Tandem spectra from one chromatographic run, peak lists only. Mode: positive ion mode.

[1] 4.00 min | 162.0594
strong (>30%): 56.050
medium (5-30%): 74.018 74.055 107.051

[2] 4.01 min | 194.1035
strong (>30%): 120.080 122.092 124.050 131.061 148.038 149.040 158.084

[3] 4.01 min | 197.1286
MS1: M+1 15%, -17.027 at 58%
strong (>30%): 70.066 82.064 151.119 197.125
medium (5-30%): 84.079 151.132 152.932

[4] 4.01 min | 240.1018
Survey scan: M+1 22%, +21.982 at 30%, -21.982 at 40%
strong (>30%): 45.031 46.064 73.028 89.057 92.020 98.974 101.057 107.053 110.073 137.071 152.073 177.063 178.063 179.077 180.068 193.076 194.082 194.108

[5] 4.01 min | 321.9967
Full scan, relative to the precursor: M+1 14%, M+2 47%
strong (>30%): 84.908
medium (5-30%): 100.107 191.031

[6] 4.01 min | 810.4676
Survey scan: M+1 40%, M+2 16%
strong (>30%): 184.076
medium (5-30%): 610.347 630.172 751.368 751.403 776.512 792.412 792.464 807.903 807.955

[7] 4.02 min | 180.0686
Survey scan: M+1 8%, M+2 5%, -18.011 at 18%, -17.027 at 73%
strong (>30%): 41.037 44.048 62.991 73.011 79.049 81.056 85.030 86.986 88.022 88.986 91.024 101.003 106.063 116.031 116.040 120.083 134.055 134.101 135.095 135.108 152.066 162.087

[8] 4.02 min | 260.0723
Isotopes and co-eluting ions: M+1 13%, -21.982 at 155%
strong (>30%): 216.053 260.071
medium (5-30%): 85.025 98.976 105.066 110.070 124.009 128.054

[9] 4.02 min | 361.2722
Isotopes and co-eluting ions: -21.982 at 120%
strong (>30%): 51.019 57.037 67.049 69.073 70.063 79.051 81.064 81.072 93.064 95.082 107.085 117.069 119.081 119.089 121.103 129.061 131.085 145.095 157.076 159.119 171.121 187.147

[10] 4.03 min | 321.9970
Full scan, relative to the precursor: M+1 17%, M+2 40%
strong (>30%): 84.914
medium (5-30%): 100.109 106.047 190.082

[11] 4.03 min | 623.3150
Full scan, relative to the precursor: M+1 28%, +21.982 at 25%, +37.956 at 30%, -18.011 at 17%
strong (>30%): 623.322
medium (5-30%): 283.011 341.289 363.286 363.307 443.241 461.257
weak (<5%): 81.067 137.120 203.034 203.048 203.066 265.003 265.028 344.213 357.048 363.264 381.282 441.226 442.218 605.330 621.384

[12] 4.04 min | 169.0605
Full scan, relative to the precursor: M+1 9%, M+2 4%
strong (>30%): 81.045 97.077 125.068 151.056

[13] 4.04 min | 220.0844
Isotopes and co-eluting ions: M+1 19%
strong (>30%): 130.062 157.076
medium (5-30%): 42.033 45.044 84.047 108.055 131.082 132.070 133.045 133.057 133.074 145.075 147.063 149.081 156.060 156.076 158.055 174.103 178.071 185.065 185.084 203.074

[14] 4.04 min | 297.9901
strong (>30%): 136.066
medium (5-30%): 61.002 61.009 145.027 239.110

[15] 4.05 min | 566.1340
strong (>30%): 155.008 304.121 322.132 342.302 347.082 566.130
medium (5-30%): 86.097 136.069 136.080 232.036 232.049 245.171 249.154 268.273 277.170 322.157 341.284 341.323 342.284 345.082 407.247 435.228

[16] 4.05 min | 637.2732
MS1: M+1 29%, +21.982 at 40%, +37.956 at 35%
strong (>30%): 637.264
medium (5-30%): 457.213
weak (<5%): 155.001 280.975 298.992 299.004 339.267 339.309 373.005 373.030 457.180 457.246 563.005 619.245 635.255

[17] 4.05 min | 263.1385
strong (>30%): 70.062 157.078 175.081
medium (5-30%): 40.962 58.063 72.078 84.078 112.901 120.075 130.057 130.064 132.042 147.082 158.057 203.076 204.084 204.099 221.099 221.124 246.114 263.137

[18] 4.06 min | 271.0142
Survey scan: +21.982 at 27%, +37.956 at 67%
strong (>30%): 112.892 134.064 149.062 150.050 152.071 152.080 162.077 166.085 169.963 176.094

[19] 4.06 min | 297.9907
strong (>30%): 136.057
medium (5-30%): 44.049 61.007 75.022 97.024 178.093 193.101 239.116

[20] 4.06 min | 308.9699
strong (>30%): 308.970

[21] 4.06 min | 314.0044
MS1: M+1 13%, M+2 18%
strong (>30%): 137.046

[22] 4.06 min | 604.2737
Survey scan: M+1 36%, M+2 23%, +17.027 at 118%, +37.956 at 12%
strong (>30%): 604.276
medium (5-30%): 269.990 327.282 327.310 339.275 339.293 383.035 415.295 491.193 602.388

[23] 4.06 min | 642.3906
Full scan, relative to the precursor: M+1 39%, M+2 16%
strong (>30%): 642.390
medium (5-30%): 637.243
weak (<5%): 242.116 564.276 624.193 637.300

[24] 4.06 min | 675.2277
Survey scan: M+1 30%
strong (>30%): 318.947 495.165
medium (5-30%): 112.892

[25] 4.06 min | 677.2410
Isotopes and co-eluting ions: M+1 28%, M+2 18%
strong (>30%): 677.248
medium (5-30%): 318.927 497.146 497.165 497.193 675.202 675.224
weak (<5%): 184.068 318.957 319.929 320.923 675.246

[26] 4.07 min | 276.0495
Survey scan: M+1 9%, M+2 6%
strong (>30%): 85.028

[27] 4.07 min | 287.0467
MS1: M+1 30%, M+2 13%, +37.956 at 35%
strong (>30%): 102.050 112.894

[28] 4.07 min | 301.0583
strong (>30%): 40.959 70.066 84.055 86.909 112.892 151.106 169.100

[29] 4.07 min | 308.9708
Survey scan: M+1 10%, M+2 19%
strong (>30%): 112.895 144.068 170.069 176.876 262.989

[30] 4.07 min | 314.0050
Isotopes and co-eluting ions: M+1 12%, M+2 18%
strong (>30%): 94.925 146.102

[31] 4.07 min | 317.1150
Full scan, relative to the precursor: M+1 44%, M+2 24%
strong (>30%): 94.922 98.980 114.887 136.937

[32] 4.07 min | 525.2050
strong (>30%): 525.201
medium (5-30%): 340.285 340.301 523.579

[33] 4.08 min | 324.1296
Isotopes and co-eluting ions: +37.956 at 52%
strong (>30%): 81.043 84.051 86.908 192.077 192.089

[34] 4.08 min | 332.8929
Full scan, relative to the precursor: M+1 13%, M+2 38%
strong (>30%): 136.947
medium (5-30%): 98.983 176.876

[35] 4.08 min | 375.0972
strong (>30%): 112.892 178.872

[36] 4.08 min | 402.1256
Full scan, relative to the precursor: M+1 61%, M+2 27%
strong (>30%): 282.083 402.128

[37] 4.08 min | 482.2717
strong (>30%): 89.059 112.895 133.076 226.030 241.991 482.267

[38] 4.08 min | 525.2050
strong (>30%): 525.204
medium (5-30%): 172.901 340.293

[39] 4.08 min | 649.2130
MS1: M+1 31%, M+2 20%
strong (>30%): 241.998 242.993 318.929 469.141 469.171 605.254 605.275
medium (5-30%): 242.006 318.959 605.212

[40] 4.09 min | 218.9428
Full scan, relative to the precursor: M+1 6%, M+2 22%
strong (>30%): 131.066 136.933

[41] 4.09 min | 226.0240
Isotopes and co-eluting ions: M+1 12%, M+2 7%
strong (>30%): 83.059 120.055

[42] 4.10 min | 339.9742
strong (>30%): 242.000
medium (5-30%): 241.246

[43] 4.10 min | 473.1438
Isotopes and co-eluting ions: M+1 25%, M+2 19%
strong (>30%): 211.030 242.002 270.106
medium (5-30%): 178.872 241.974

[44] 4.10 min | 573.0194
strong (>30%): 242.000
medium (5-30%): 313.273
weak (<5%): 166.945

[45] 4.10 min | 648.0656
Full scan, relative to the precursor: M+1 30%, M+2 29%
strong (>30%): 241.995
medium (5-30%): 445.027

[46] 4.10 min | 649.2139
strong (>30%): 241.998 243.004
medium (5-30%): 445.015 446.044 469.144
weak (<5%): 244.004 318.919 318.932 445.045 446.021 446.065 605.233

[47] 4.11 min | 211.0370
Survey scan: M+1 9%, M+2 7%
strong (>30%): 103.056 120.077
medium (5-30%): 77.035 91.054 93.066 112.896
weak (<5%): 79.054 93.075

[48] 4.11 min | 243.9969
strong (>30%): 40.962
medium (5-30%): 60.083 85.026
weak (<5%): 232.149

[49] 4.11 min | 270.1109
strong (>30%): 58.061

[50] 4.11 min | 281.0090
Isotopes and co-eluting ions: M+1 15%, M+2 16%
strong (>30%): 84.907

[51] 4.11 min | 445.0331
strong (>30%): 241.995

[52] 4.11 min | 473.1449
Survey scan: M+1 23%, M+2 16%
strong (>30%): 211.042 241.995 270.108
weak (<5%): 138.069 182.055

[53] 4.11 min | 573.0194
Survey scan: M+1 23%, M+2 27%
strong (>30%): 241.995
weak (<5%): 166.945 241.242 313.278

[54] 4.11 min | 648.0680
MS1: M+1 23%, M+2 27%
strong (>30%): 242.000
weak (<5%): 445.033

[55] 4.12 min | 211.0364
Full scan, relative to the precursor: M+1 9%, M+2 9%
strong (>30%): 112.894 112.900 117.072 118.067 142.069

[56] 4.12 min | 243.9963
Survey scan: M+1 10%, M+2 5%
strong (>30%): 40.961 85.029
weak (<5%): 60.084 226.068

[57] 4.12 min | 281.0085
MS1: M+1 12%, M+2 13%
strong (>30%): 84.904 88.017 136.077

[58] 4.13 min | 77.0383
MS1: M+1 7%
strong (>30%): 49.011

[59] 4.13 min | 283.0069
strong (>30%): 40.960

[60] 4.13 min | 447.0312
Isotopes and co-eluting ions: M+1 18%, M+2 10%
strong (>30%): 241.993 244.000
medium (5-30%): 40.961 226.030 243.011
weak (<5%): 243.250

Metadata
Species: Homo sapiens
Instrument: ABI Sciex 6600 TripleTOF
Study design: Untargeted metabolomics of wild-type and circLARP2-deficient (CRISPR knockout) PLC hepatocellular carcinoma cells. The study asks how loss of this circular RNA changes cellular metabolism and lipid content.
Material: Cultured cells
Genotype: wild type
Strain: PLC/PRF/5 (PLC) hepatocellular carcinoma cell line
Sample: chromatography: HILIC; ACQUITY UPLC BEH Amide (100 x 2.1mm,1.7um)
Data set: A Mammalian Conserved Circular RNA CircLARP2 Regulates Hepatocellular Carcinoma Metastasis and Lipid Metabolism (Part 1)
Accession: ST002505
